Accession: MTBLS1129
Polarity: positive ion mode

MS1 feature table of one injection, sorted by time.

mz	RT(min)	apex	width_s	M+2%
582.533	4.05	1.6e4	1	-
953.872	4.05	1.5e4	2	-
579.136	4.05	1.3e4	2	-
710.166	4.05	1.2e4	2	-
583.534	4.05	1.0e4	2	-
585.771	4.05	5.8e4	2	-
582.960	4.05	5.6e4	2	-
963.258	4.05	5.3e4	2	-
727.709	4.05	4.9e4	2	-
964.917	4.05	4.3e4	2	-
728.952	4.05	4.2e4	2	-
729.939	4.05	4.2e4	2	-
582.754	4.05	3.9e4	2	-
588.140	4.05	3.5e4	2	35
583.158	4.05	3.5e4	1	-
722.947	4.05	3.2e4	3	-
581.765	4.05	3.0e4	2	-
588.543	4.05	2.9e4	2	-
579.331	4.05	2.6e4	2	-
966.568	4.05	2.0e4	2	-
587.941	4.05	1.9e4	2	-
968.550	4.05	1.7e4	2	-
721.420	4.05	1.7e4	2	-
588.741	4.05	1.6e4	2	-
722.695	4.05	1.6e4	2	-
968.879	4.05	1.4e4	1	-
591.762	4.06	6.3e4	2	-
590.774	4.06	6.2e4	2	-
729.690	4.06	5.5e4	2	-
739.956	4.06	5.1e4	2	-
590.973	4.06	4.8e4	2	-
591.560	4.06	4.5e4	2	-
979.593	4.06	4.4e4	2	-
588.349	4.06	4.4e4	2	-
587.761	4.06	3.7e4	2	-
599.149	4.06	3.0e4	2	-
733.956	4.06	2.8e4	1	-
598.548	4.06	2.6e4	1	-
596.746	4.06	2.5e4	2	-
600.144	4.06	2.3e4	2	-
584.160	4.06	2.3e4	1	-
743.434	4.06	2.2e4	2	-
597.547	4.06	2.2e4	2	-
732.425	4.06	2.0e4	2	-
740.202	4.06	2.0e4	1	-
601.148	4.06	1.9e4	2	-
730.179	4.06	1.9e4	2	-
732.173	4.06	1.8e4	1	-
734.931	4.06	1.6e4	1	-
592.338	4.06	1.3e4	2	-
584.736	4.06	1.2e4	2	-
593.142	4.06	1.0e4	2	-
738.719	4.06	6.3e4	2	-
740.447	4.06	5.6e4	2	-
597.147	4.06	5.5e4	2	-
596.947	4.06	5.2e4	2	51
977.940	4.06	4.9e4	2	-
597.347	4.06	3.6e4	2	-
585.969	4.06	3.1e4	2	-
997.895	4.06	2.9e4	2	-
983.228	4.06	2.6e4	2	-
592.546	4.06	2.5e4	2	-
608.950	4.06	2.3e4	2	-
741.681	4.06	2.2e4	1	-
983.561	4.06	2.1e4	2	-
743.681	4.06	1.8e4	1	-
734.203	4.06	1.8e4	2	-
600.948	4.06	1.7e4	2	-
602.147	4.06	1.6e4	2	-
498.811	4.06	1.6e4	2	-
601.945	4.06	1.5e4	1	-
741.436	4.06	1.4e4	1	-
987.607	4.06	1.3e4	1	-
745.463	4.06	1.3e4	1	-
593.747	4.06	1.3e4	1	-
745.934	4.06	1.3e4	2	-
605.374	4.07	5.8e4	2	-
599.779	4.07	5.7e4	2	-
750.960	4.07	5.6e4	2	-
994.265	4.07	5.2e4	2	-
600.371	4.07	4.7e4	2	-
605.748	4.07	4.1e4	2	-
606.151	4.07	3.9e4	2	-
744.962	4.07	3.6e4	2	-
506.318	4.07	3.1e4	2	-
754.185	4.07	2.8e4	2	-
749.971	4.07	2.7e4	2	-
755.958	4.07	2.6e4	2	-
606.352	4.07	2.5e4	2	-
605.552	4.07	2.5e4	2	-
607.951	4.07	2.2e4	2	-
998.235	4.07	2.2e4	1	-
752.689	4.07	2.0e4	1	-
503.650	4.07	1.5e4	1	-
995.607	4.07	1.5e4	1	-
736.431	4.07	1.4e4	2	-
761.970	4.07	5.7e4	2	-
608.582	4.07	5.6e4	2	-
614.755	4.07	5.1e4	2	-
513.655	4.07	4.4e4	3	-
613.381	4.07	4.4e4	1	-
762.456	4.07	4.3e4	2	-
514.480	4.07	4.2e4	1	-
609.574	4.07	4.1e4	2	-
612.385	4.07	3.9e4	2	-
614.553	4.07	3.8e4	2	71
507.147	4.07	3.3e4	2	-
514.317	4.07	3.2e4	1	-
616.756	4.07	3.0e4	2	-
515.314	4.07	3.0e4	2	-
601.347	4.07	3.0e4	3	-
513.824	4.07	2.8e4	2	-
610.151	4.07	2.7e4	2	-
614.355	4.07	2.6e4	2	-
754.441	4.07	2.6e4	2	-
510.811	4.07	2.6e4	2	-
617.757	4.07	2.5e4	2	-
506.150	4.07	2.4e4	2	-
752.938	4.07	2.2e4	2	-
616.355	4.07	2.2e4	1	-
757.197	4.07	2.1e4	2	-
510.986	4.07	2.1e4	1	-
763.690	4.07	2.0e4	1	-
602.549	4.07	1.6e4	2	-
611.351	4.07	1.4e4	2	-
762.704	4.08	6.4e4	2	-
609.371	4.08	6.4e4	2	-
521.653	4.08	6.3e4	2	-
617.387	4.08	6.2e4	2	-
773.714	4.08	6.0e4	2	-
618.180	4.08	5.5e4	2	-
772.974	4.08	5.5e4	2	-
522.158	4.08	3.7e4	2	-
511.643	4.08	3.5e4	2	-
765.195	4.08	3.3e4	1	-
626.561	4.08	3.2e4	1	-
776.456	4.08	3.2e4	2	-
519.152	4.08	3.1e4	2	-
614.953	4.08	3.1e4	2	-
598.165	4.08	2.9e4	2	-
515.143	4.08	2.9e4	2	-
615.156	4.08	2.7e4	2	-
616.156	4.08	2.6e4	1	-
623.160	4.08	2.6e4	1	-
767.223	4.08	2.3e4	1	-
517.504	4.08	1.8e4	1	-
516.141	4.08	1.7e4	1	-
771.740	4.08	6.1e4	2	-
520.992	4.08	5.7e4	2	-
623.563	4.08	5.3e4	2	-
623.359	4.08	5.3e4	2	-
520.825	4.08	5.2e4	2	-
784.473	4.08	5.2e4	2	-
518.155	4.08	4.8e4	2	-
522.644	4.08	4.6e4	2	-
621.189	4.08	4.4e4	3	-
623.758	4.08	4.4e4	2	-
773.465	4.08	4.4e4	1	-
625.788	4.08	4.3e4	1	-
635.369	4.08	4.3e4	3	-
776.198	4.08	3.6e4	2	-
517.986	4.08	3.3e4	2	-
618.958	4.08	2.9e4	2	-
518.983	4.08	2.9e4	2	-
524.666	4.08	2.9e4	2	-
625.560	4.08	2.8e4	2	-
503.311	4.08	2.6e4	3	-
520.165	4.08	2.6e4	1	-
774.208	4.08	2.5e4	1	-
633.790	4.08	2.5e4	2	-
627.761	4.08	2.3e4	1	-
623.958	4.08	1.8e4	1	-
528.990	4.09	6.2e4	2	-
784.722	4.09	6.0e4	2	-
626.987	4.09	6.0e4	1	-
632.368	4.09	5.3e4	2	-
525.492	4.09	5.2e4	2	-
634.994	4.09	5.0e4	2	-
632.567	4.09	4.8e4	2	-
527.509	4.09	4.5e4	2	-
619.178	4.09	4.5e4	2	-
529.987	4.09	4.3e4	2	-
530.157	4.09	4.2e4	2	-
526.320	4.09	4.1e4	2	-
529.807	4.09	3.8e4	2	-
615.777	4.09	3.8e4	1	-
635.573	4.09	3.7e4	2	-
634.368	4.09	3.6e4	2	-
630.988	4.09	3.6e4	2	-
527.674	4.09	3.1e4	2	-
520.654	4.09	2.7e4	2	-
537.157	4.09	6.5e4	2	-
795.726	4.09	6.4e4	2	-
532.662	4.09	6.2e4	2	-
537.328	4.09	5.5e4	1	-
535.015	4.09	5.3e4	2	-
640.974	4.09	5.1e4	2	-
643.398	4.09	5.1e4	2	-
641.373	4.09	5.1e4	2	-
532.013	4.09	4.6e4	2	-
